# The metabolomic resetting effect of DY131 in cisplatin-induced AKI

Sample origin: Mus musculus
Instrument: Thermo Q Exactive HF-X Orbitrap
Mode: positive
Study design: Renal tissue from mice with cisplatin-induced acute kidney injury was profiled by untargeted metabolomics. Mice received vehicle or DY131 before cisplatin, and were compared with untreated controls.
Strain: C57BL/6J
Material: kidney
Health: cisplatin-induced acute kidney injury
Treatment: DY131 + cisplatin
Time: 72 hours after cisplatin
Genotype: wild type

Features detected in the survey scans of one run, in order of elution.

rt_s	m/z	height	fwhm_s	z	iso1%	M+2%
244	551.7	1.5e5	6	-	-	-
244	166.1	1.4e5	5	-	-	-
244	171.1	1.3e5	47	-	-	-
244	566.3	1.3e5	14	-	-	-
244	145.1	8.8e4	7	-	-	-
244	815.0	7.6e4	5	1	50	-
244	163.0	5.5e4	5	-	-	-
244	172.1	5.1e4	7	-	-	-
244	209.2	4.3e4	18	-	-	-
244	813.5	4.1e4	7	-	-	-
244	151.1	3.0e4	6	-	-	-
244	818.0	2.6e4	5	-	-	-
245	333.1	9.4e4	11	-	-	-
245	194.2	6.5e4	40	-	-	-
245	815.4	4.8e4	9	-	-	-
245	507.3	3.5e4	6	-	-	-
246	587.0	3.9e5	16	-	-	-
246	226.2	2.0e5	12	-	-	-
246	580.7	1.4e5	13	-	-	-
246	216.1	1.3e5	11	-	-	-
246	224.1	4.3e4	12	-	-	-
247	758.5	1.5e5	9	-	-	-
247	268.1	1.2e5	18	-	-	-
247	177.1	4.0e4	11	-	-	-
247	243.1	3.0e4	8	-	-	-
247	328.2	2.7e4	14	-	-	-
248	893.0	3.6e5	16	-	-	-
248	601.7	3.3e5	15	-	-	-
248	784.5	1.1e5	9	-	-	-
248	225.0	1.1e5	5	-	-	-
248	244.1	9.9e4	5	-	-	-
248	330.2	8.3e4	4	-	-	-
248	810.6	5.6e4	4	-	-	-
248	256.3	4.7e4	6	-	-	-
248	228.1	3.5e4	5	-	-	-
248	321.2	2.2e4	5	-	-	-
248	616.4	2.8e5	15	-	-	-
248	200.1	2.1e5	8	-	-	-
248	581.0	1.2e5	8	-	-	-
248	148.0	1.0e5	10	-	-	-
248	610.4	8.2e4	5	-	-	-
249	914.5	3.0e5	14	1	48	-
249	915.1	2.9e5	13	1	22	-
249	100.0	2.7e5	11	-	-	-
249	191.0	2.5e5	6	-	-	-
249	159.0	1.8e5	20	-	-	-
249	198.1	1.6e5	5	-	-	-
249	587.4	1.4e5	15	-	-	-
249	595.4	9.7e4	12	-	-	-
249	103.1	5.8e4	6	-	-	-
249	85.1	3.8e4	10	-	-	-
249	837.5	3.6e4	8	-	-	-
249	439.3	3.5e4	4	-	-	-
249	238.1	3.3e4	14	-	-	-
250	630.7	3.7e5	15	-	-	-
250	142.1	1.4e5	26	-	-	-
250	610.0	7.7e4	11	-	-	-
250	610.7	5.5e4	11	-	-	-
250	310.2	3.1e4	33	-	-	-
250	419.3	2.8e4	9	-	-	-
250	255.1	2.4e4	9	-	-	-
251	645.4	2.8e5	14	-	-	-
251	631.1	2.2e5	15	-	-	-
251	937.1	2.0e5	15	-	-	-
251	936.6	1.7e5	15	1	63	-
251	140.0	1.4e5	25	-	-	-
251	456.1	9.4e4	6	-	-	-
251	263.1	9.1e4	4	-	-	-
251	483.3	3.5e4	6	-	-	-
251	470.1	3.0e4	6	-	-	-
251	455.1	2.6e4	5	-	-	-
252	203.1	3.7e5	4	-	-	-
252	190.0	3.2e5	5	-	-	-
252	959.1	1.1e5	11	-	-	-
252	646.1	7.2e4	15	-	-	-
252	210.1	5.4e4	5	-	-	-
252	505.3	5.3e4	6	-	-	-
252	552.0	4.0e4	6	-	-	-
253	226.2	1.5e5	6	-	-	-
253	645.7	1.5e5	17	-	-	-
253	958.6	1.3e5	15	1	42	-
253	131.1	9.0e4	4	-	-	-
253	488.1	7.8e4	6	-	-	-
253	980.6	7.5e4	8	1	54	-
253	981.1	7.3e4	16	-	-	-
253	218.1	5.9e4	12	-	-	-
253	660.7	4.5e4	14	-	-	-
253	135.0	4.2e4	12	-	-	-
253	438.1	3.6e4	8	-	-	-
253	253.1	3.4e4	6	-	-	-
253	233.1	1.6e4	6	-	-	-
254	660.4	1.2e5	14	-	-	-
254	894.0	8.4e4	18	-	-	-
254	288.2	6.0e4	9	-	-	-
255	176.1	1.0e5	20	-	-	-
255	689.1	8.6e4	14	1	46	-
255	595.7	6.9e4	7	-	-	-
255	236.1	4.4e4	16	-	-	-
255	549.3	3.8e4	6	-	-	-
255	265.1	3.6e4	21	-	-	-
255	1003.1	3.5e4	14	-	-	-
255	515.3	3.5e4	6	-	-	-
255	309.2	2.4e4	9	-	-	-
256	316.2	2.9e5	4	1	15	-
256	674.4	1.6e5	12	1	28	-
256	271.1	1.5e5	11	-	-	-
256	616.7	1.3e5	16	-	-	-
256	675.1	1.1e5	15	-	-	-
256	625.0	5.5e4	14	-	-	-
256	1002.6	4.7e4	16	1	56	-
256	299.1	4.7e4	27	-	-	-
256	1025.1	4.7e4	12	-	-	-
256	527.3	4.3e4	7	-	-	-
256	203.1	4.1e4	3	-	-	-
256	242.1	2.3e4	19	-	-	-
256	254.0	1.6e4	4	-	-	-
257	250.1	4.8e4	7	-	-	-
257	938.1	3.4e4	8	-	-	-
257	109.1	3.1e4	10	-	-	-
258	162.1	1.5e5	8	-	-	-
258	145.1	1.2e5	17	-	-	-
258	175.0	8.4e4	7	-	-	-
258	157.1	6.2e4	28	-	-	-
258	703.8	5.9e4	10	-	-	-
258	593.4	3.9e4	7	-	-	-
258	105.1	3.7e4	26	-	-	-
259	212.1	3.3e4	28	-	-	-
259	733.1	3.3e4	11	-	-	-
259	536.2	1.8e4	6	-	-	-
260	645.1	2.7e5	15	-	-	-
260	150.1	1.0e5	5	-	-	-
260	259.1	6.4e4	5	-	-	-
260	323.0	1.5e4	5	-	-	-
260	659.7	2.1e5	14	-	-	-
260	660.1	1.9e5	14	-	-	-
260	570.3	1.7e5	4	1	32	-
260	184.1	1.4e5	7	-	-	-
260	674.7	1.4e5	14	-	-	-
260	689.4	1.2e5	11	-	-	-
260	488.2	1.1e5	6	1	23	-
260	704.1	7.9e4	12	-	-	-
260	689.8	7.6e4	14	-	-	-
260	733.4	4.7e4	7	-	-	-
261	807.6	1.5e5	8	-	-	-
261	266.1	1.4e5	5	-	-	-
261	263.1	8.9e4	6	-	-	-
261	568.3	5.4e4	3	-	-	-
261	810.6	5.2e4	7	-	-	-
261	215.0	4.8e4	8	-	-	-
261	479.3	4.2e4	5	-	-	-
261	768.6	3.5e4	5	-	-	-
261	732.6	1.3e4	9	-	-	-
262	758.6	1.9e5	6	1	43	-
262	496.3	1.3e5	7	1	26	-
262	784.6	7.6e4	8	1	53	-
262	760.6	6.7e4	8	-	-	-
262	786.6	5.3e4	7	-	-	-
262	794.6	5.2e4	6	-	-	-
262	818.6	4.5e4	5	-	-	-
262	482.4	1.9e4	10	-	-	-
263	385.3	3.1e5	5	1	26	-
263	621.3	2.8e5	7	1	57	-
263	303.1	2.0e5	7	-	-	-
263	174.1	1.1e5	5	-	-	-
263	703.8	5.9e4	6	1	40	-
263	234.0	5.3e4	7	-	-	-
263	156.1	4.1e4	19	-	-	-
263	734.6	3.2e4	7	-	-	-
264	258.1	3.7e5	5	-	-	-
264	210.1	3.7e5	4	-	-	-
264	603.3	2.2e5	5	1	34	-
264	638.3	1.5e5	5	1	39	-
264	659.3	6.7e4	4	-	-	-
264	718.8	5.4e4	12	-	-	-
264	718.4	5.1e4	11	-	-	-
264	704.4	4.6e4	13	-	-	-
264	833.5	2.4e4	5	-	-	-
264	243.1	1.6e4	6	-	-	-
265	214.1	3.7e5	6	-	-	-
265	86.1	1.7e5	6	-	-	-
265	226.2	1.5e5	13	1	15	-
265	254.1	1.4e5	7	-	-	-
265	522.3	1.0e5	4	-	-	-
265	643.3	9.0e4	5	1	41	-
265	117.1	8.7e4	13	-	-	-
265	151.1	7.0e4	8	-	-	-
265	143.1	6.9e4	18	-	-	-
265	877.5	4.0e4	7	-	-	-
265	269.2	3.7e4	4	-	-	-
265	719.1	3.1e4	11	-	-	-
265	209.2	3.0e4	13	-	-	-
266	169.1	2.0e5	7	-	-	-
266	147.0	1.5e5	47	-	-	-
266	101.1	1.4e5	27	-	-	-
266	900.0	4.7e4	10	-	-	-
266	109.1	3.5e4	16	-	-	-
266	878.0	3.5e4	7	-	-	-
266	74.1	3.0e4	7	-	-	-
267	223.1	3.1e5	24	-	-	-
267	88.1	1.6e5	18	-	-	-
